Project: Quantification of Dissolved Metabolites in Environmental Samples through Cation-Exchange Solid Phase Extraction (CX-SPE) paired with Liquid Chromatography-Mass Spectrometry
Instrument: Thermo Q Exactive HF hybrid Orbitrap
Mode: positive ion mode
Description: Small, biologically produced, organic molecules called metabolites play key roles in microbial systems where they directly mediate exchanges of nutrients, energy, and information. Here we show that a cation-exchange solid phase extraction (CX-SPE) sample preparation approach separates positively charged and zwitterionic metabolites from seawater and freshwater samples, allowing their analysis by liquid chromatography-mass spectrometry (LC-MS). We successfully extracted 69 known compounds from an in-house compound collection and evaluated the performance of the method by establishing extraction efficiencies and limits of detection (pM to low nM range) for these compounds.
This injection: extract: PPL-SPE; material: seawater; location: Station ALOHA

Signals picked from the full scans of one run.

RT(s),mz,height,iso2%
475,190.108,2.3e5,-
475,87.092,2.2e5,-
475,150.103,1.9e5,-
475,164.093,1.8e5,-
475,175.098,1.7e5,-
478,91.030,3.0e5,-
481,98.072,5.6e5,-
482,140.082,1.9e5,-
483,139.050,5.0e5,-
486,98.072,6.9e5,-
486,97.077,6.4e5,-
486,125.082,2.9e5,-
486,122.072,2.7e5,-
486,140.082,2.5e5,-
486,136.087,2.3e5,-
486,87.092,1.9e5,-
486,154.098,1.8e5,-
486,151.098,1.8e5,-
490,124.898,2.5e5,-
493,197.040,2.5e6,-
493,199.038,2.5e6,-
493,117.114,1.1e6,-
493,125.082,2.5e5,-
494,126.896,2.5e5,-
504,91.030,2.8e5,-
505,118.087,4.1e5,-
508,88.113,2.0e5,-
513,429.016,2.3e5,-
516,144.982,4.9e5,-
519,86.061,2.8e5,-
520,73.077,5.0e6,-
520,112.087,4.5e6,-
520,101.071,4.1e6,-
520,98.072,3.3e6,-
520,181.012,3.2e6,-
520,97.077,3.0e6,-
520,124.087,1.9e6,-
520,83.061,1.8e6,-
520,87.092,1.7e6,-
520,111.092,1.4e6,18
520,110.072,1.3e6,-
520,140.082,9.7e5,-
520,85.077,8.6e5,-
520,137.082,8.3e5,-
520,122.072,8.2e5,-
520,136.087,7.8e5,-
520,154.098,6.8e5,-
520,151.098,6.6e5,-
520,125.082,6.4e5,-
520,115.087,5.8e5,-
520,126.103,5.3e5,-
520,102.067,5.0e5,-
520,163.098,4.8e5,-
520,123.067,4.4e5,-
520,125.071,4.4e5,-
520,155.093,4.4e5,-
520,109.076,4.3e5,-
520,149.082,4.3e5,-
520,150.103,4.1e5,-
520,60.058,4.1e5,-
520,126.066,4.1e5,-
520,169.109,3.9e5,-
520,113.108,3.8e5,-
520,99.056,3.7e5,-
520,113.071,3.7e5,-
520,165.114,3.7e5,-
520,129.102,3.5e5,-
520,193.109,3.5e5,-
520,168.113,3.5e5,-
520,139.098,3.4e5,-
520,127.087,3.3e5,-
520,178.109,3.3e5,-
520,89.072,3.2e5,-
520,190.109,3.2e5,-
520,138.103,3.2e5,-
520,164.093,3.2e5,-
520,87.056,3.1e5,-
520,167.093,3.1e5,-
520,194.104,3.1e5,-
520,114.067,3.1e5,-
520,103.087,3.0e5,-
520,148.087,3.0e5,-
520,175.098,3.0e5,-
520,131.082,2.9e5,-
520,145.097,2.9e5,-
520,208.119,2.9e5,-
520,138.066,2.9e5,-
520,128.082,2.9e5,-
520,84.056,2.8e5,-
520,117.066,2.7e5,-
520,123.041,2.7e5,-
520,166.098,2.6e5,-
520,202.109,2.6e5,-
520,152.082,2.6e5,-
520,409.105,2.5e5,-
520,142.098,2.4e5,-
520,81.045,2.4e5,-
520,100.087,2.3e5,-
520,183.124,2.3e5,-
520,199.038,2.2e5,-
520,177.114,2.2e5,-
520,165.077,2.2e5,-
520,113.083,2.2e5,-
520,156.077,2.1e5,-
520,100.051,2.1e5,-
520,99.092,2.1e5,-
520,153.114,2.1e5,-
520,206.104,2.1e5,-
520,197.040,2.1e5,-
520,139.087,2.0e5,-
520,207.124,1.9e5,-
520,108.056,1.8e5,-
520,197.104,1.8e5,-
520,184.108,1.8e5,-
520,134.071,1.8e5,-
522,411.989,2.2e5,-
523,130.159,3.0e6,-
523,155.054,7.2e5,-
523,177.036,2.5e5,-
530,122.081,1.9e6,-
531,128.954,2.1e5,-
532,234.077,4.9e6,-
532,445.165,9.2e5,11
532,250.051,6.5e5,-
532,146.980,2.2e5,-
536,104.071,1.2e6,-
537,73.077,4.2e6,-
537,101.071,2.8e6,-
537,97.077,1.9e6,-
537,98.072,1.7e6,-
537,87.092,1.7e6,-
537,111.092,9.8e5,-
537,110.072,6.9e5,-
537,85.077,6.8e5,-
537,140.082,5.0e5,-
537,126.103,3.7e5,-
537,60.058,3.4e5,-
537,136.087,3.4e5,-
537,122.072,3.3e5,-
537,154.098,3.1e5,-
537,102.067,3.1e5,-
537,115.087,3.1e5,-
537,151.098,3.1e5,-
537,163.098,2.4e5,-
537,127.087,2.4e5,-
537,139.098,2.3e5,-
537,103.087,2.3e5,-
537,129.102,2.1e5,-
537,150.103,2.1e5,-
537,99.092,2.1e5,-
537,100.087,2.1e5,-
537,126.066,1.9e5,-
537,117.066,1.8e5,-
537,138.103,1.8e5,-
537,89.072,1.8e5,-
539,182.081,2.6e5,-
541,60.058,3.7e5,-
542,91.030,2.7e5,-
549,153.090,6.3e5,-
552,87.092,7.0e5,-
553,73.077,1.7e6,-
553,101.071,9.7e5,-
553,97.077,8.6e5,4
553,98.072,6.7e5,-
553,60.058,3.9e5,-
553,169.072,3.8e5,-
554,292.036,3.2e5,-
556,117.114,1.1e6,-
556,155.087,2.5e5,-
557,194.085,3.1e5,-
557,257.153,1.9e5,-
557,116.071,1.8e5,-
559,60.058,3.9e5,-
560,270.148,1.5e6,-
560,214.099,4.0e5,-
561,194.118,6.0e5,-
565,713.067,1.4e6,79
565,717.062,6.4e5,40
565,60.058,4.4e5,-
565,340.048,3.8e5,-
565,446.054,2.5e5,-
566,212.095,5.5e7,-
566,711.071,1.2e6,-
566,709.073,5.5e5,-
566,338.050,4.5e5,-
566,336.053,2.2e5,-
566,444.057,2.2e5,-
566,448.051,1.8e5,-
568,80.948,3.6e5,-
572,97.077,5.1e5,-
583,73.077,1.9e6,-
583,101.071,1.2e6,-
583,97.077,9.5e5,4
583,87.092,9.4e5,-
583,98.072,8.5e5,-
583,111.092,5.2e5,-
583,85.077,3.5e5,-
583,140.082,2.6e5,-
583,126.103,2.6e5,-
583,102.067,1.9e5,-
583,137.082,1.8e5,-
583,81.045,1.8e5,-
586,250.051,7.4e5,-
586,445.165,7.2e5,9
586,236.073,2.3e5,-
588,73.077,1.8e6,-
588,101.071,1.3e6,-
588,87.092,8.6e5,-
588,85.077,3.5e5,-
588,126.103,2.6e5,-
588,140.082,2.5e5,-
588,102.067,2.1e5,-
588,122.072,1.9e5,-
588,115.087,1.8e5,-
588,130.098,1.8e5,-
596,60.058,4.1e5,-
607,130.047,9.5e5,5
619,87.092,3.6e5,-
619,87.056,2.3e5,-
626,62.061,3.1e5,-
630,130.123,2.9e5,-
634,60.045,8.3e5,-
635,93.022,2.3e5,-
637,91.030,2.4e5,-
642,429.016,1.9e5,-
660,93.022,2.1e5,-
666,60.045,8.3e5,-
682,87.092,2.6e5,-
688,375.038,2.2e5,-
689,353.056,1.3e6,2
692,60.058,4.3e5,-
754,179.035,1.8e5,-
759,377.146,1.5e6,-
759,372.190,1.1e6,-
759,60.058,4.6e5,-
760,376.142,2.0e5,-
766,189.005,1.8e5,-
767,173.031,2.5e5,-
813,62.982,2.7e5,-
824,128.954,1.8e6,-
825,144.928,1.9e5,-
829,234.918,1.9e5,-
837,60.058,4.1e5,-
852,60.058,4.2e5,-
867,60.058,4.4e5,-
882,164.921,6.5e5,-
886,284.870,1.9e5,-
888,270.148,1.7e6,6
888,60.058,5.5e5,-
889,262.888,6.3e5,-
889,382.837,2.5e5,-
890,146.980,2.3e5,-
890,162.009,1.9e5,-
892,215.081,2.2e6,-
892,137.983,2.6e5,-
893,144.982,5.1e5,-
895,142.939,7.1e5,-
903,60.058,4.1e5,-
908,60.058,4.1e5,-
913,60.058,4.1e5,-
928,60.058,4.2e5,-
941,60.058,4.4e5,-
964,60.058,4.4e5,-
983,60.058,4.7e5,-
991,60.058,4.9e5,-
1011,60.058,4.9e5,-
1023,60.058,5.0e5,-
1077,60.058,5.0e5,-
1093,60.058,5.0e5,-
1099,60.058,5.2e5,-
1119,269.125,2.2e5,-
1152,60.058,5.0e5,-
1173,143.040,3.4e5,-
1201,60.058,4.9e5,-
1226,144.928,1.8e5,-
1242,60.058,5.1e5,-
1254,164.067,6.1e5,-
1267,60.064,1.7e6,-
1267,60.058,5.2e5,-
1270,97.992,2.2e5,-
1276,128.954,2.2e6,-
1279,60.058,5.1e5,-
1280,139.018,2.2e5,-
1281,141.051,2.6e5,-
1285,123.041,1.1e6,-
1286,234.918,2.5e5,-
1286,179.035,1.8e5,-
1289,62.982,3.2e5,-
1291,87.092,4.3e6,-
1291,111.092,2.7e6,-
1291,126.103,1.6e6,-
1291,103.087,1.3e6,-
1291,109.076,7.8e5,-
1291,110.072,6.2e5,-
1291,142.098,5.3e5,-
1291,117.103,5.0e5,-
1291,119.082,4.0e5,-
1291,113.108,4.0e5,-
1291,96.056,3.8e5,-
1291,150.103,2.8e5,-
1291,165.114,2.7e5,-
1291,138.103,2.3e5,-
1291,129.102,1.9e5,-
1291,101.108,1.9e5,-
